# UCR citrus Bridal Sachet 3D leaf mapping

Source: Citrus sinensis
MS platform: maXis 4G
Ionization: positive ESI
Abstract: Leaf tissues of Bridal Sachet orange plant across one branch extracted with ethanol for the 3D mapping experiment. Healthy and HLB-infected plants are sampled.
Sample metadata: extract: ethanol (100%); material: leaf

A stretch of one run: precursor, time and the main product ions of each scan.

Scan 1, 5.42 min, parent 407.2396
#Mass Int.
99.079 120
117.083 74
135.117 97
147.099 148
259.107 60
296.923 120
315.038 79
392.279 74
405.135 102
405.261 171
407.236 999

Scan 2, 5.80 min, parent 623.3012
#Mass Int.
323.146 999
324.149 201
325.151 48
621.415 146

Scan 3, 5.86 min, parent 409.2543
#Mass Int.
101.099 41
117.091 50
175.127 80
187.024 35
199.032 27
202.114 39
251.181 24
255.094 27
272.184 24
276.972 35
287.051 36
296.177 27
309.161 54
312.999 26
326.170 47
327.965 50
331.179 36
349.277 42
359.039 41
363.119 50
392.021 50
409.256 999

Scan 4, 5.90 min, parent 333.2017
#Mass Int.
108.958 98
149.054 75
150.063 168
170.991 131
181.123 98
229.077 70
251.072 131
269.101 98
284.856 70
290.018 112
290.894 79
307.209 98
315.160 89
331.193 131
333.202 999

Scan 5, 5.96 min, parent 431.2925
#Mass Int.
122.066 65
167.072 57
213.145 72
254.100 49
280.939 52
281.120 54
317.148 54
326.971 80
375.091 77
405.221 44
424.240 52
429.283 137
431.298 999

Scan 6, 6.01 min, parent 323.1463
#Mass Int.
252.030 112
252.050 87
271.124 78
279.165 100
312.112 75
323.143 999

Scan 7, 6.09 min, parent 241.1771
#Mass Int.
81.030 999
82.033 59
110.064 69
139.071 597
142.062 201
151.050 64
153.090 362
169.112 69
176.013 105
180.067 82
181.120 64
183.134 217
189.018 84
200.039 59
203.961 89
207.050 64
211.050 74
220.040 94
222.974 102
230.043 59
232.053 107
236.033 105

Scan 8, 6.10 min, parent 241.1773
#Mass Int.
81.029 999
82.033 114
109.062 74
110.068 62
131.020 58
139.072 368
140.075 51
142.057 116
143.065 91
146.053 71
153.087 185
175.970 51
183.138 348
185.971 60
194.115 58
195.028 58
204.035 112
205.029 107
211.050 65
226.029 74
232.044 114
241.180 538

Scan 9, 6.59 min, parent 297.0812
#Mass Int.
109.096 357
135.117 375
174.971 410
214.919 375
225.043 339
227.019 553
247.015 375
265.020 339
267.003 999
268.005 410
268.969 285
272.017 482
276.266 232
277.213 250
278.212 303
281.048 446
282.055 321
283.018 464
284.027 214

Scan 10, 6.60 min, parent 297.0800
#Mass Int.
179.158 320
188.973 346
207.033 320
209.013 826
225.037 466
226.039 266
229.017 360
243.050 360
248.990 586
251.939 200
254.978 280
266.031 253
268.996 653
281.051 999
282.044 213
282.089 226
283.032 719
284.047 226
295.230 360

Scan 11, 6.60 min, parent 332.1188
#Mass Int.
177.046 51
189.938 70
195.033 65
207.032 154
209.011 171
214.981 76
223.062 482
224.066 208
225.041 999
226.045 106
227.035 162
229.015 51
241.079 70
242.943 81
243.050 73
264.869 57
266.994 97
297.092 76
299.062 333
299.754 65
300.060 130
314.074 54

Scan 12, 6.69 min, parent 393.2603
#Mass Int.
130.982 92
195.007 88
282.150 118
302.146 105
370.825 59
391.257 97
393.261 999

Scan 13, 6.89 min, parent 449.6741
#Mass Int.
76.042 70
85.032 112
130.049 101
202.040 73
221.138 84
252.093 101
266.124 87
273.128 109
298.329 106
337.215 73
369.186 64
375.169 70
409.157 95
412.166 151
413.228 98
431.745 70
432.233 70
433.652 143
436.808 95
441.656 95
442.791 95
449.678 999

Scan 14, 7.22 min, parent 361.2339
#Mass Int.
77.013 26
99.039 20
181.096 17
218.950 29
240.080 20
269.104 20
279.184 17
283.914 20
284.255 15
289.966 14
304.884 22
323.223 11
325.125 14
332.088 14
336.126 23
337.239 18
343.851 11
346.726 10
359.094 14
359.136 17
359.220 218
361.238 999

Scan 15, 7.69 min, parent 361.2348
#Mass Int.
93.039 46
125.036 48
130.995 43
249.107 86
251.074 51
261.018 54
271.152 56
276.936 75
277.073 81
277.207 30
317.046 78
351.867 56
354.885 43
359.205 86
361.236 999

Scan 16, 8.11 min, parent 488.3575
#Mass Int.
89.056 202
121.061 236
129.067 95
133.087 297
135.081 135
147.082 135
149.095 141
152.990 95
165.092 196
178.111 107
224.954 86
233.189 507
234.199 92
278.219 127
315.179 130
337.408 86
359.210 268
377.316 104
471.332 999
472.332 207
485.262 250
486.259 150

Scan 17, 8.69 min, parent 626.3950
#Mass Int.
89.057 69
127.052 49
199.091 34
199.114 71
212.919 37
215.082 37
218.060 35
231.086 34
271.153 35
287.148 66
375.207 40
376.969 38
533.761 51
553.287 38
557.404 37
572.250 34
579.349 37
607.674 52
611.150 45
623.251 40
623.458 57
626.397 999

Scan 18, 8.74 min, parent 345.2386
#Mass Int.
178.907 98
212.931 49
221.967 46
233.059 52
290.953 55
300.916 49
326.013 65
327.197 49
328.093 43
343.191 194
345.241 999

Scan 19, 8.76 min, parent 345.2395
#Mass Int.
166.983 89
207.056 116
211.929 81
239.113 89
242.950 108
250.977 120
251.077 74
299.171 85
306.258 62
309.978 93
327.192 112
343.196 182
343.690 101
345.241 999

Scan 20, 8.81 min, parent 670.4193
#Mass Int.
155.061 26
157.067 22
171.065 54
200.101 32
216.966 43
232.093 48
234.881 23
259.121 27
271.139 23
288.121 25
303.134 23
316.180 27
331.169 45
435.200 45
465.336 26
523.146 26
527.210 52
597.367 26
666.483 23
667.469 25
668.796 25
670.419 999

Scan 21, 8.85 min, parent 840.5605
#Mass Int.
89.059 364
93.067 96
129.053 75
133.086 146
147.078 75
165.092 78
226.963 109
233.185 209
247.229 78
262.078 103
275.197 103
277.219 302
278.212 81
305.035 93
416.973 84
432.708 81
439.091 93
516.403 81
730.418 87
779.451 75
823.560 131
840.563 999

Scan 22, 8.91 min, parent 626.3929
#Mass Int.
89.066 37
107.070 24
130.989 37
135.088 41
155.074 38
171.061 25
185.078 25
199.095 36
207.132 24
215.086 28
231.085 29
303.143 26
327.207 28
370.004 26
391.201 25
463.264 25
539.193 25
553.283 82
554.299 34
623.469 76
623.981 26
626.393 999

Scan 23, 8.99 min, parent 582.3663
#Mass Int.
156.075 43
171.062 41
232.080 41
243.123 34
262.922 29
305.939 41
317.708 41
331.198 45
335.932 34
382.840 67
447.215 36
460.810 23
469.247 92
510.279 41
518.794 31
562.366 38
575.331 34
578.777 54
579.404 32
580.244 22
580.412 58
582.367 999

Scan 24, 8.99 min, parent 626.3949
#Mass Int.
89.059 35
127.038 86
133.081 24
155.067 35
156.069 21
164.928 24
171.065 24
199.094 51
227.143 40
234.193 42
259.116 47
279.229 27
331.170 26
347.163 22
375.212 44
463.216 24
480.155 36
526.233 26
553.302 37
602.255 25
623.435 97
626.393 999

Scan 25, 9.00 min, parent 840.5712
#Mass Int.
87.046 50
118.080 70
119.053 70
133.085 101
146.100 55
150.068 48
165.082 105
167.112 48
177.111 64
177.131 64
233.189 75
260.208 53
277.215 120
290.133 48
481.021 61
504.317 50
597.245 66
614.538 53
780.302 59
824.584 68
837.753 57
840.561 999

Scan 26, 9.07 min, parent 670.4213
#Mass Int.
171.050 22
171.064 20
177.049 22
188.066 42
243.139 24
271.116 21
271.154 31
277.917 20
315.178 33
347.184 22
368.794 20
375.199 42
467.823 22
511.069 25
531.270 22
540.255 23
553.305 22
650.412 29
654.359 21
666.722 22
668.424 23
670.421 999

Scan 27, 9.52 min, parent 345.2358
#Mass Int.
133.084 18
177.118 36
216.865 27
233.069 22
235.077 27
271.153 23
273.031 31
277.008 24
277.217 23
291.955 36
302.004 35
311.055 22
321.180 22
327.018 35
327.165 23
327.198 112
328.202 51
329.209 22
341.193 27
343.194 200
343.687 25
345.240 999

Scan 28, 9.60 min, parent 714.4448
#Mass Int.
89.061 59
134.085 37
155.072 39
156.070 30
171.059 54
199.094 35
200.091 44
232.093 40
234.207 54
234.912 35
243.122 77
272.858 43
277.208 52
379.142 48
479.238 33
586.312 38
587.459 33
641.348 38
693.483 52
710.513 43
711.501 60
714.449 999

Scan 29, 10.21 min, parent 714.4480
#Mass Int.
97.063 33
133.083 89
155.047 50
171.064 52
183.098 67
227.113 45
232.091 72
234.199 34
243.114 35
259.202 32
277.211 38
279.231 37
287.143 50
315.175 32
335.006 34
435.220 61
479.242 46
641.344 55
710.507 60
711.504 80
712.072 41
714.447 999

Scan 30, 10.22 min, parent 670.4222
#Mass Int.
171.063 51
199.094 27
218.076 32
227.133 23
229.101 21
243.108 22
335.024 24
343.196 24
347.178 23
391.192 29
411.011 22
435.215 25
499.373 24
518.872 21
535.135 25
549.410 21
612.344 24
666.469 34
667.466 39
668.385 25
668.483 24
670.420 999

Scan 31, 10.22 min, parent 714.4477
#Mass Int.
80.951 48
133.085 26
149.081 27
171.062 52
196.080 30
232.091 56
243.129 33
261.093 45
271.147 32
287.150 55
375.196 96
376.208 73
480.249 46
641.351 80
642.363 30
655.362 33
710.441 29
711.366 31
711.494 38
712.312 29
712.704 38
714.447 999

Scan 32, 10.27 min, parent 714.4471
#Mass Int.
121.057 33
155.068 121
171.063 48
183.036 33
199.090 69
202.882 29
233.073 29
271.158 39
287.146 49
291.024 28
303.140 37
347.166 40
367.928 30
375.167 29
388.220 27
391.201 39
463.249 53
641.346 44
710.490 48
711.490 89
712.053 29
714.447 999

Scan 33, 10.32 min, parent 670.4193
#Mass Int.
127.036 25
128.040 16
199.091 64
209.117 18
216.098 29
243.124 27
246.111 33
259.114 41
280.219 17
298.934 17
320.148 24
331.166 22
356.800 20
375.248 21
410.175 31
434.084 21
515.362 24
597.314 26
598.340 20
667.462 17
668.471 24
670.420 999

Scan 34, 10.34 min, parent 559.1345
#Mass Int.
91.051 100
121.069 111
159.067 77
170.954 59
177.111 147
211.135 75
221.141 85
225.064 98
233.183 118
277.214 162
285.005 144
287.009 136
301.061 100
356.066 85
357.072 64
371.103 80
372.107 64
373.096 337
374.105 116
379.266 64
557.288 64
559.126 999

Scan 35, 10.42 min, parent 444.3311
#Mass Int.
89.058 249
102.062 104
121.063 405
133.083 209
165.072 108
165.097 333
209.084 112
209.117 165
233.192 425
253.144 132
277.222 193
315.181 666
341.235 112
360.245 116
363.214 132
374.890 116
414.138 100
420.225 116
427.306 999
427.361 116
428.310 309
444.337 835

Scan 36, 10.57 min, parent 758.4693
#Mass Int.
113.130 49
121.054 54
155.065 62
183.100 54
199.094 54
216.105 47
226.957 52
243.118 49
276.202 51
287.142 96
303.136 66
304.141 105
390.873 62
479.240 137
480.266 67
523.280 112
529.376 49
551.304 142
754.525 118
755.429 52
755.524 127
758.472 999

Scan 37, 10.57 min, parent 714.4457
#Mass Int.
89.060 39
157.082 29
171.057 40
188.064 24
218.072 28
246.104 28
271.147 42
277.208 39
287.147 27
331.187 24
347.157 25
416.938 23
458.948 24
463.253 32
641.349 64
655.367 23
693.489 27
710.487 24
711.042 31
711.484 38
711.528 26
714.445 999

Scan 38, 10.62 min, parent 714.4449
#Mass Int.
87.044 24
127.038 39
165.095 20
170.068 32
215.096 43
226.956 21
287.108 20
315.233 19
375.194 26
423.253 19
435.225 24
463.249 28
479.249 52
641.335 25
641.380 23
642.352 19
697.417 20
698.322 23
708.094 20
711.414 19
711.488 32
714.447 999

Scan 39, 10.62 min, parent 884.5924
#Mass Int.
119.085 266
121.100 219
128.954 105
134.089 105
142.082 126
165.094 101
166.093 97
177.113 198
193.123 118
233.190 274
262.119 118
277.217 413
300.988 131
313.280 110
315.197 118
354.255 139
423.336 101
493.300 105
521.203 148
727.307 110
867.588 101
884.596 999

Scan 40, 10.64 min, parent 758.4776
#Mass Int.
171.075 29
199.093 30
200.089 30
215.086 27
226.957 29
238.957 41
243.118 32
260.213 38
273.131 31
278.217 28
287.144 49
315.185 27
425.340 28
508.267 28
509.284 32
658.273 33
666.639 29
685.388 28
686.357 29
754.516 121
755.064 32
758.474 999

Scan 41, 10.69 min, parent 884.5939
#Mass Int.
117.087 67
133.085 280
167.106 81
179.087 84
205.982 95
221.138 105
233.068 67
233.192 304
234.195 78
238.870 78
260.111 67
262.229 67
311.217 88
416.249 67
518.255 98
521.821 88
541.298 118
655.339 71
713.463 101
817.410 91
851.264 78
884.593 999

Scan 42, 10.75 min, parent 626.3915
#Mass Int.
89.061 26
121.072 26
133.083 24
168.111 24
171.064 24
188.059 36
215.092 43
218.075 21
224.147 21
229.101 27
271.148 31
283.156 21
287.143 23
305.147 21
375.196 30
375.225 30
541.031 27
569.783 24
607.407 26
623.374 25
623.451 35
626.395 999

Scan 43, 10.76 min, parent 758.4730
#Mass Int.
83.047 25
155.067 37
171.070 55
199.094 100
200.097 25
201.027 28
216.094 29
246.102 42
259.116 51
271.152 34
277.203 27
287.146 25
313.283 26
363.995 85
419.227 25
479.242 35
507.262 31
507.302 35
523.277 45
754.524 35
755.529 57
758.479 999

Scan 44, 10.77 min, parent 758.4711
#Mass Int.
155.097 26
171.062 58
229.115 27
243.119 84
271.155 23
350.154 23
375.209 25
463.260 24
480.249 23
507.279 65
523.274 46
685.377 50
686.397 40
693.490 26
737.492 59
739.542 31
754.513 63
754.538 65
754.595 32
755.449 28
755.516 68
758.470 999

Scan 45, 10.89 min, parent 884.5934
#Mass Int.
89.057 188
150.065 81
209.010 84
233.197 185
251.035 94
259.184 81
259.220 94
277.211 111
291.116 57
340.800 57
415.192 64
483.095 74
557.213 57
652.792 61
715.465 128
752.571 118
793.036 77
812.397 67
814.621 74
867.584 104
868.583 98
884.590 999

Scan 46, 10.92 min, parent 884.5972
#Mass Int.
89.065 87
121.058 123
133.082 101
137.102 63
150.067 130
166.093 51
209.122 55
216.092 72
219.129 75
226.953 58
233.185 63
234.186 70
277.217 51
277.244 55
279.210 87
321.238 89
424.801 63
714.555 60
715.466 63
840.000 53
869.578 70
884.595 999

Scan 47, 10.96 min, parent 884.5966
#Mass Int.
87.043 74
89.056 216
96.118 119
123.079 85
165.093 74
177.113 62
178.112 71
194.087 82
217.135 82
233.163 79
233.190 324
234.194 128
278.231 74
439.250 71
524.737 65
599.314 85
643.757 68
671.410 68
713.490 65
868.565 79
882.424 71
884.594 999

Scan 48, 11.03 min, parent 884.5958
#Mass Int.
87.047 95
89.061 255
119.083 63
149.095 110
156.058 85
165.089 101
177.126 69
213.104 132
216.094 63
233.190 378
257.137 76
277.219 183
298.974 69
326.858 72
482.853 69
551.300 79
665.809 69
711.964 95
713.443 85
740.999 66
867.549 110
884.600 999

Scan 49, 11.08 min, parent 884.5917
#Mass Int.
89.059 136
133.083 171
134.087 127
139.075 67
148.084 52
165.088 81
177.108 173
233.186 98
234.260 67
249.000 56
277.217 94
278.225 54
325.104 52
327.201 58
366.440 58
506.985 58
589.469 56
610.851 71
685.422 63
867.555 69
868.559 181
884.592 999

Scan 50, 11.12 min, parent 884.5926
#Mass Int.
89.056 213
91.069 100
113.055 81
117.069 77
163.075 90
177.113 155
209.114 77
218.106 93
233.193 287
234.201 77
277.214 351
287.144 103
303.231 87
317.164 74
321.242 81
350.261 103
380.825 68
383.283 77
642.421 68
665.058 77
867.579 164
884.592 999

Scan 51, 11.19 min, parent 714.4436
#Mass Int.
133.085 21
155.067 21
171.061 22
188.066 47
201.066 21
215.084 27
216.096 46
243.125 46
246.115 25
271.152 31
287.143 52
303.141 24
375.193 32
376.206 24
463.253 32
480.255 32
601.320 22
647.439 21
710.500 61
711.419 37
711.495 61
714.447 999

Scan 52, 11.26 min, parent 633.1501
#Mass Int.
223.016 41
223.061 107
224.064 70
225.056 156
226.041 95
283.033 59
299.056 82
299.082 47
300.057 52
301.064 70
356.066 63
357.069 150
361.023 77
371.096 101
372.097 64
373.102 179
374.094 59
375.078 78
375.110 50
431.083 73
447.118 56
633.147 999

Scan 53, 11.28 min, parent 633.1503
#Mass Int.
149.061 64
203.038 79
223.062 69
225.048 136
225.066 177
226.038 90
233.197 74
286.009 82
287.000 74
298.171 87
299.059 85
300.066 77
301.066 151
345.224 72
357.070 146
372.082 69
373.094 174
537.341 149
538.343 87
586.776 79
630.398 74
633.148 999

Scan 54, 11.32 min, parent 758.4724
#Mass Int.
90.059 19
134.055 20
155.066 52
167.095 20
184.890 30
199.095 30
215.082 29
218.080 34
230.112 23
247.211 20
287.153 35
331.174 49
421.239 21
433.241 23
435.222 80
507.279 43
563.809 20
687.343 24
741.845 22
754.507 105
755.537 69
758.472 999

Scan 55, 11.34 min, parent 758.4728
#Mass Int.
89.059 60
149.130 36
155.067 47
171.064 115
199.090 44
234.204 32
235.192 45
271.149 53
278.131 28
287.148 61
315.174 54
331.168 31
435.225 46
463.263 40
479.839 37
507.278 52
645.339 34
685.372 67
754.523 55
754.560 32
755.528 61
758.469 999

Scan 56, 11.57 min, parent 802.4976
#Mass Int.
89.056 32
155.064 28
199.127 32
243.119 63
271.157 34
287.139 62
303.138 32
311.307 33
375.209 28
376.194 37
391.176 30
413.210 33
551.309 45
567.297 54
669.414 39
689.387 37
730.429 35
737.638 33
798.533 91
799.550 32
799.583 58
802.500 999

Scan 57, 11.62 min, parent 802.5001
#Mass Int.
89.052 23
142.053 31
147.081 22
155.066 29
235.200 55
243.107 36
244.126 28
262.098 39
277.219 24
287.152 60
299.203 25
303.143 26
391.195 58
419.208 23
463.244 40
538.684 28
551.299 33
729.414 31
781.494 26
798.543 129
799.557 71
802.500 999

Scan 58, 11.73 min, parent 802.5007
#Mass Int.
132.072 21
132.985 27
141.046 21
177.109 21
177.123 21
184.076 47
217.093 22
227.129 27
287.146 34
322.252 22
344.793 24
391.189 45
415.020 24
421.203 22
523.275 23
552.299 35
736.500 25
736.545 33
785.667 22
798.545 91
799.519 58
802.500 999

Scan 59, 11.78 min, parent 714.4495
#Mass Int.
89.056 18
133.088 20
134.091 15
155.058 21
169.083 16
184.886 15
199.094 24
215.088 33
227.122 16
244.921 17
287.146 43
315.178 16
375.200 26
437.231 16
479.243 25
641.352 17
649.962 19
694.422 15
710.496 23
711.490 39
712.479 20
714.449 999

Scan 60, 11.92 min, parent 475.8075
#Mass Int.
89.059 377
90.980 215
113.134 215
121.067 330
133.084 999
147.081 230
147.100 238
165.088 292
177.108 446
221.141 415
277.218 430
408.745 284
409.262 561
411.227 461
412.212 261
437.227 353
459.276 653
464.826 284
467.285 945
467.793 546
473.331 438
473.822 261

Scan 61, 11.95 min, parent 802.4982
#Mass Int.
133.090 22
147.056 22
171.061 47
175.107 22
178.124 30
232.088 28
271.155 29
276.114 22
287.148 56
311.295 24
331.192 22
347.156 48
375.198 45
420.214 24
463.252 51
464.258 36
729.393 52
735.486 25
781.555 43
798.559 94
799.556 29
802.506 999

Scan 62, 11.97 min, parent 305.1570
#Mass Int.
207.018 84
303.148 109
305.157 999

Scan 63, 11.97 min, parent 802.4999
#Mass Int.
89.059 37
133.084 53
155.071 23
171.063 21
200.100 39
227.123 26
234.180 21
277.214 35
278.224 21
304.180 21
311.131 22
375.192 34
479.249 28
499.844 23
523.283 31
552.304 22
567.295 55
729.406 51
730.404 22
781.506 38
798.536 87
802.498 999
